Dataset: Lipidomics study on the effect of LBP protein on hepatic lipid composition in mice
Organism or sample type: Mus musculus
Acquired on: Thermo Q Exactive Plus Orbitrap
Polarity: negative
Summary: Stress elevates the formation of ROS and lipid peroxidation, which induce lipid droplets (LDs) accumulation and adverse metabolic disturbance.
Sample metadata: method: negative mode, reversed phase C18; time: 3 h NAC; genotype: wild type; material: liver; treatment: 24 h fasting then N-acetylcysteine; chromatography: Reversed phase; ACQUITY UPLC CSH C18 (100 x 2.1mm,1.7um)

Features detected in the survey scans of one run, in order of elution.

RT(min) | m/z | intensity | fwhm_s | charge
1.96 | 616.3635 | 5.8e5 | 13 | -
1.96 | 670.2897 | 4.8e5 | 16 | -
1.96 | 654.3087 | 4.3e5 | 9 | -
1.96 | 442.2965 | 3.6e5 | 9 | -
1.96 | 446.0883 | 3.0e5 | 5 | -
1.96 | 431.2650 | 2.3e5 | 9 | -
1.98 | 614.3307 | 9.2e5 | 9 | -
1.98 | 460.2826 | 6.8e5 | 8 | -
1.98 | 540.5563 | 6.4e5 | 7 | -
1.98 | 1103.6516 | 6.0e5 | 12 | 1
1.98 | 540.0930 | 4.4e5 | 9 | -
1.98 | 360.2545 | 4.2e5 | 9 | -
1.98 | 487.2906 | 4.0e5 | 15 | -
1.98 | 380.2807 | 4.0e5 | 10 | -
1.98 | 349.1107 | 1.6e5 | 7 | -
2.00 | 457.2806 | 3.9e5 | 10 | -
2.00 | 1557.0091 | 2.7e5 | 9 | -
2.00 | 583.3372 | 1.8e5 | 9 | -
2.02 | 1442.9422 | 7.8e5 | 7 | 1
2.02 | 640.3469 | 7.7e5 | 12 | 1
2.05 | 398.2697 | 5.9e5 | 8 | -
2.05 | 582.2362 | 3.0e5 | 14 | -
2.07 | 336.2545 | 9.4e5 | 10 | -
2.07 | 696.3471 | 9.2e5 | 11 | 1
2.07 | 301.2189 | 7.6e5 | 8 | -
2.07 | 521.2693 | 3.8e5 | 14 | -
2.07 | 1400.8944 | 3.6e5 | 8 | -
2.07 | 634.3348 | 3.1e5 | 16 | -
2.07 | 536.2987 | 2.7e5 | 14 | -
2.09 | 573.3906 | 7.0e5 | 12 | -
2.09 | 604.3126 | 4.9e5 | 9 | -
2.09 | 345.2433 | 4.4e5 | 9 | -
2.09 | 632.3423 | 3.2e5 | 14 | -
2.09 | 1468.9571 | 3.1e5 | 11 | -
2.09 | 535.2021 | 2.6e5 | 12 | -
2.11 | 927.5475 | 3.7e5 | 9 | -
2.11 | 1087.6934 | 2.7e5 | 9 | -
2.14 | 452.3080 | 1.0e6 | 14 | -
2.14 | 452.3265 | 4.5e5 | 7 | -
2.14 | 452.0992 | 4.2e5 | 14 | -
2.14 | 593.2076 | 2.2e5 | 12 | -
2.14 | 299.2590 | 2.0e5 | 27 | -
2.16 | 281.2485 | 6.7e5 | 16 | -
2.16 | 374.2695 | 5.2e5 | 11 | -
2.16 | 478.1010 | 2.7e5 | 10 | -
2.16 | 1041.6159 | 2.1e5 | 10 | -
2.16 | 1088.5776 | 1.7e5 | 10 | -
2.16 | 1452.9260 | 1.7e5 | 7 | -
2.18 | 478.2534 | 9.3e5 | 14 | -
2.18 | 478.2614 | 7.2e5 | 12 | -
2.18 | 342.2649 | 5.6e5 | 10 | -
2.18 | 390.2683 | 4.6e5 | 8 | -
2.18 | 458.2734 | 3.9e5 | 11 | -
2.18 | 489.2782 | 3.2e5 | 8 | -
2.18 | 485.3378 | 2.7e5 | 8 | -
2.18 | 630.3286 | 2.3e5 | 10 | -
2.18 | 1426.9137 | 2.3e5 | 10 | -
2.18 | 658.3583 | 1.8e5 | 10 | -
2.21 | 375.1265 | 7.4e5 | 10 | 1
2.21 | 722.3633 | 5.3e5 | 11 | 1
2.21 | 953.5617 | 3.3e5 | 10 | 1
2.21 | 608.2533 | 2.5e5 | 14 | -
2.21 | 619.2228 | 2.1e5 | 10 | -
2.21 | 681.2965 | 1.9e5 | 14 | -
2.21 | 562.2545 | 1.6e5 | 10 | -
2.21 | 384.2574 | 1.6e5 | 12 | -
2.23 | 501.1942 | 3.7e5 | 12 | -
2.23 | 524.3353 | 3.5e5 | 9 | -
2.23 | 705.4907 | 3.2e5 | 8 | 1
2.23 | 979.5777 | 2.8e5 | 11 | 1
2.23 | 493.3132 | 1.4e5 | 8 | -
2.23 | 407.2564 | 1.2e5 | 8 | -
2.25 | 233.1543 | 2.3e5 | 41 | -
2.25 | 282.2518 | 1.7e5 | 5 | -
2.25 | 588.2530 | 1.5e5 | 9 | -
2.27 | 319.2276 | 7.6e5 | 14 | 1
2.27 | 325.1112 | 1.5e5 | 9 | -
2.27 | 399.1272 | 1.4e5 | 8 | -
2.29 | 494.3258 | 3.5e5 | 12 | -
2.29 | 681.4914 | 3.3e5 | 11 | 1
2.29 | 368.2803 | 3.1e5 | 13 | 1
2.29 | 477.1949 | 2.0e5 | 9 | -
2.29 | 537.3265 | 1.7e5 | 12 | -
2.29 | 378.1504 | 1.5e5 | 9 | -
2.29 | 702.4312 | 1.3e5 | 7 | -
2.29 | 562.3156 | 6.9e4 | 12 | -
2.32 | 526.3512 | 9.4e5 | 12 | 1
2.32 | 655.4220 | 3.7e5 | 12 | 1
2.32 | 425.1425 | 2.4e5 | 11 | 1
2.32 | 508.3034 | 2.4e5 | 11 | -
2.32 | 594.3420 | 9.1e4 | 11 | -
2.32 | 682.2568 | 7.9e4 | 12 | -
2.32 | 660.2590 | 7.9e4 | 7 | -
2.32 | 522.3204 | 7.7e4 | 11 | -
2.34 | 657.4919 | 8.9e5 | 11 | 1
2.34 | 434.2733 | 4.4e5 | 12 | 1
2.34 | 325.2173 | 2.3e5 | 9 | -
2.34 | 614.2699 | 2.1e5 | 20 | 1
2.34 | 656.4953 | 2.1e5 | 11 | -
2.34 | 356.2807 | 2.1e5 | 12 | -
